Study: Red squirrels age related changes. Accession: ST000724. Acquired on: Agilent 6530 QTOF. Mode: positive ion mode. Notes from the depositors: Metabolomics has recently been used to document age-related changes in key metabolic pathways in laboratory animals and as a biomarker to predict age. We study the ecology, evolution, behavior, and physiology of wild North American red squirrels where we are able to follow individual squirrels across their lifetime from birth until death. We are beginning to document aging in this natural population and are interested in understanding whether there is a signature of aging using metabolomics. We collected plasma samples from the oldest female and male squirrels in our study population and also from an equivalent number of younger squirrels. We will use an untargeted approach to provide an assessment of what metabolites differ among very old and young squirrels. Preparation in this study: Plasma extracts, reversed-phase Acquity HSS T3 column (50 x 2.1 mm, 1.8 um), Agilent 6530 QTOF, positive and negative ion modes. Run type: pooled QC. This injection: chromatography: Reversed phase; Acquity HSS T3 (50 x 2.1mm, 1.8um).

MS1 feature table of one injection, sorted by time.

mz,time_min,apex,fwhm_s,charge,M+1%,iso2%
182.983,21.63,2.9e3,38,-,-,-
253.632,21.64,5.7e3,4,2,27,-
287.236,21.64,4.0e3,4,1,22,-
165.127,21.64,3.1e3,6,-,-,-
368.351,21.64,2.8e3,4,1,33,-
343.225,21.65,5.3e3,5,-,-,-
440.314,21.65,4.6e3,3,-,-,-
462.297,21.65,2.4e3,4,-,-,-
503.333,21.66,5.2e3,4,1,33,-
97.970,21.66,2.5e3,36,-,-,-
443.252,21.67,5.2e3,4,-,-,-
289.178,21.67,3.9e3,4,-,-,-
341.209,21.69,1.4e4,6,1,15,-
329.245,21.69,3.2e3,4,-,-,-
255.233,21.69,3.7e3,2,-,-,-
285.222,21.69,3.4e3,3,1,24,-
325.216,21.70,8.4e3,5,1,27,-
455.282,21.70,5.1e3,4,1,31,-
399.238,21.70,4.2e3,4,-,-,-
282.278,21.70,3.2e3,3,-,-,-
351.242,21.70,3.0e3,5,-,-,-
287.626,21.70,2.3e3,4,-,-,-
277.216,21.71,1.1e4,4,1,25,-
313.237,21.71,6.5e3,3,-,-,-
351.188,21.71,5.9e3,4,1,27,-
293.210,21.72,7.0e3,6,1,22,-
401.287,21.72,3.0e3,3,-,-,-
516.308,21.73,5.2e3,7,-,-,-
237.184,21.73,4.8e3,5,-,-,-
309.230,21.73,2.9e3,4,-,-,-
387.284,21.74,2.7e3,5,-,-,-
476.278,21.75,1.1e4,3,1,35,-
371.294,21.75,9.9e3,4,-,-,-
430.300,21.75,9.4e3,5,-,-,-
389.304,21.75,8.8e3,4,1,34,-
239.165,21.75,6.7e3,3,-,-,-
372.304,21.75,3.8e3,5,-,-,-
835.603,21.75,3.1e3,3,-,-,-
498.262,21.75,2.9e3,4,-,-,-
494.325,21.77,8.8e3,7,1,38,11
322.270,21.78,9.9e3,2,-,-,-
282.278,21.78,3.6e3,3,-,-,-
403.248,21.78,2.3e3,8,-,-,-
199.169,21.79,1.3e4,3,1,16,-
304.246,21.79,5.2e3,4,-,-,-
287.223,21.79,5.2e3,4,-,-,-
351.246,21.79,2.9e3,5,-,-,-
427.284,21.79,1.4e4,4,1,32,-
111.117,21.79,6.8e3,3,-,-,-
405.298,21.79,4.9e3,3,-,-,-
577.406,21.79,2.6e3,4,-,-,-
142.986,21.79,2.4e3,7,-,-,-
489.335,21.81,2.5e3,2,-,-,-
579.423,21.82,9.6e3,3,-,-,-
293.213,21.82,5.1e3,7,1,24,-
410.326,21.82,4.8e3,4,-,-,-
369.383,21.82,3.6e3,4,-,-,-
303.232,21.83,9.1e3,3,-,-,-
402.240,21.83,6.8e3,4,-,-,-
263.234,21.83,4.5e3,4,-,-,-
305.242,21.83,4.1e3,12,-,-,-
557.440,21.83,3.6e3,3,-,-,-
300.130,21.83,3.0e3,4,-,-,-
327.150,21.84,1.4e4,4,1,25,-
559.455,21.84,1.3e4,3,1,39,-
439.310,21.84,8.5e3,3,1,32,-
298.135,21.84,7.8e3,4,-,-,-
285.139,21.84,7.3e3,4,-,-,-
564.305,21.84,6.5e3,3,1,32,-
296.131,21.84,5.9e3,4,1,24,-
474.262,21.84,5.6e3,3,-,-,-
430.388,21.84,5.4e3,3,-,-,-
140.583,21.84,4.2e3,3,-,-,-
394.207,21.84,3.9e3,3,-,-,-
307.121,21.84,3.8e3,2,-,-,-
528.308,21.84,3.3e3,2,-,-,-
355.181,21.84,2.6e3,5,-,-,-
597.402,21.84,2.4e3,4,-,-,-
285.136,21.84,6.7e3,4,-,-,-
506.323,21.84,6.1e3,3,1,34,-
271.157,21.84,3.0e3,4,-,-,-
513.350,21.84,2.8e3,4,-,-,-
318.151,21.84,2.7e3,4,-,-,-
529.307,21.84,2.5e3,4,-,-,-
598.264,21.85,6.2e3,4,1,33,46
592.250,21.85,3.5e3,3,-,-,-
756.446,21.85,2.7e3,4,1,49,-
599.265,21.85,2.6e3,3,-,-,-
385.373,21.85,2.5e3,4,-,-,-
897.573,21.85,2.4e3,3,1,52,-
608.291,21.86,6.0e3,3,1,33,-
795.953,21.87,1.3e4,2,2,85,-
287.625,21.87,1.2e4,4,2,40,-
546.283,21.87,1.1e4,3,2,62,-
504.305,21.87,7.0e3,4,1,36,-
286.625,21.87,6.5e3,4,2,34,-
545.283,21.87,5.8e3,3,2,47,-
798.959,21.87,5.6e3,3,2,94,-
556.279,21.87,5.6e3,4,1,50,29
288.624,21.87,5.6e3,4,-,-,-
602.274,21.87,5.6e3,4,1,56,21
544.779,21.87,4.8e3,3,1,57,-
548.285,21.87,4.8e3,3,1,41,-
400.377,21.87,4.1e3,4,-,-,-
804.938,21.87,3.5e3,3,2,80,-
427.763,21.88,5.5e3,4,2,56,-
104.107,21.88,5.4e3,5,-,-,-
299.258,21.89,5.0e3,7,1,21,-
993.595,21.89,4.2e3,3,-,-,-
516.777,21.89,3.0e3,2,-,-,-
434.327,21.89,2.6e3,3,-,-,-
498.260,21.90,1.4e4,3,1,33,-
467.742,21.90,7.2e3,3,2,54,-
425.218,21.90,5.4e3,2,-,-,-
257.617,21.90,3.7e3,4,-,-,-
525.301,21.90,3.4e3,5,-,-,-
940.499,21.90,3.1e3,3,1,65,-
476.725,21.91,2.3e3,2,-,-,-
417.165,21.92,1.4e4,3,1,21,-
209.085,21.92,7.3e3,4,-,-,-
211.028,21.92,6.6e3,3,-,-,-
193.017,21.92,5.3e3,3,-,-,-
398.232,21.92,4.9e3,3,-,-,-
795.372,21.92,4.5e3,3,-,-,-
237.149,21.92,4.2e3,4,-,-,-
361.223,21.92,4.2e3,3,-,-,-
697.433,21.92,3.4e3,2,-,-,-
423.182,21.92,3.3e3,4,-,-,-
464.156,21.92,3.1e3,4,-,-,-
239.201,21.92,2.6e3,3,-,-,-
120.996,21.92,2.6e3,3,-,-,-
371.294,21.93,8.2e3,4,-,-,-
389.305,21.93,5.1e3,2,-,-,-
298.268,21.93,4.7e3,3,-,-,-
751.449,21.93,3.2e3,2,1,52,-
455.743,21.93,2.9e3,3,-,-,-
478.161,21.93,2.8e3,3,-,-,-
452.285,21.93,2.5e3,3,-,-,-
333.242,21.94,7.4e3,4,-,-,-
337.216,21.94,4.7e3,2,-,-,-
255.233,21.94,2.8e3,3,-,-,-
442.389,21.94,9.7e3,4,-,-,-
266.640,21.94,7.8e3,6,-,-,-
291.203,21.94,3.2e3,5,-,-,-
351.254,21.94,2.8e3,5,-,-,-
343.226,21.94,2.8e3,6,-,-,-
267.147,21.94,2.4e3,5,-,-,-
305.247,21.95,6.7e3,6,1,33,-
368.276,21.95,2.9e3,5,-,-,-
431.315,21.96,1.3e4,3,1,38,-
453.299,21.96,7.5e3,3,-,-,-
457.295,21.96,6.3e3,5,-,-,-
455.295,21.96,3.3e3,3,-,-,-
443.387,21.96,2.9e3,5,-,-,-
402.355,21.97,3.7e3,3,-,-,-
329.245,21.97,3.3e3,3,-,-,-
277.213,21.97,2.4e3,4,-,-,-
167.013,21.98,3.8e3,9,-,-,-
600.282,21.99,5.6e3,4,1,34,53
976.622,21.99,2.3e3,3,1,58,-
801.986,22.00,1.3e4,2,2,91,-
270.278,22.00,6.0e3,3,-,-,-
604.292,22.00,5.7e3,4,-,-,-
558.295,22.00,4.7e3,4,-,-,-
546.795,22.00,4.6e3,3,-,-,-
610.308,22.00,3.7e3,4,1,39,-
271.657,22.00,2.8e3,4,-,-,-
548.302,22.01,1.3e4,3,2,48,-
289.632,22.01,8.2e3,4,2,46,-
287.632,22.01,8.0e3,4,2,34,-
808.464,22.01,4.2e3,3,2,82,-
573.307,22.01,3.3e3,3,2,62,-
240.099,22.01,3.2e3,4,-,-,-
547.799,22.01,3.0e3,3,-,-,-
184.073,22.01,2.8e3,4,-,-,-
622.265,22.01,2.4e3,4,1,45,-
540.816,22.01,2.4e3,3,-,-,-
281.644,22.01,2.3e3,4,-,-,-
810.977,22.02,5.0e3,3,2,95,-
813.986,22.02,4.9e3,2,2,82,-
287.131,22.02,4.3e3,4,-,-,-
779.967,22.02,3.3e3,2,-,-,-
551.312,22.03,1.1e4,3,2,64,-
997.629,22.03,6.0e3,3,1,63,-
560.299,22.03,3.9e3,4,2,56,-
559.296,22.03,3.3e3,4,2,47,-
518.789,22.03,3.0e3,4,-,-,-
487.323,22.03,2.9e3,8,-,-,-
789.957,22.03,2.3e3,2,2,80,-
341.209,22.04,8.6e3,2,-,-,-
300.634,22.04,6.2e3,4,2,43,-
375.254,22.04,3.5e3,4,-,-,-
541.309,22.04,3.1e3,9,-,-,-
572.295,22.04,2.7e3,4,-,-,-
529.296,22.04,2.5e3,4,2,74,-
260.640,22.04,1.3e4,4,2,31,-
382.273,22.04,1.2e4,4,1,23,-
258.624,22.04,6.4e3,3,-,-,-
530.291,22.04,5.2e3,2,2,47,-
563.312,22.04,3.7e3,2,2,70,-
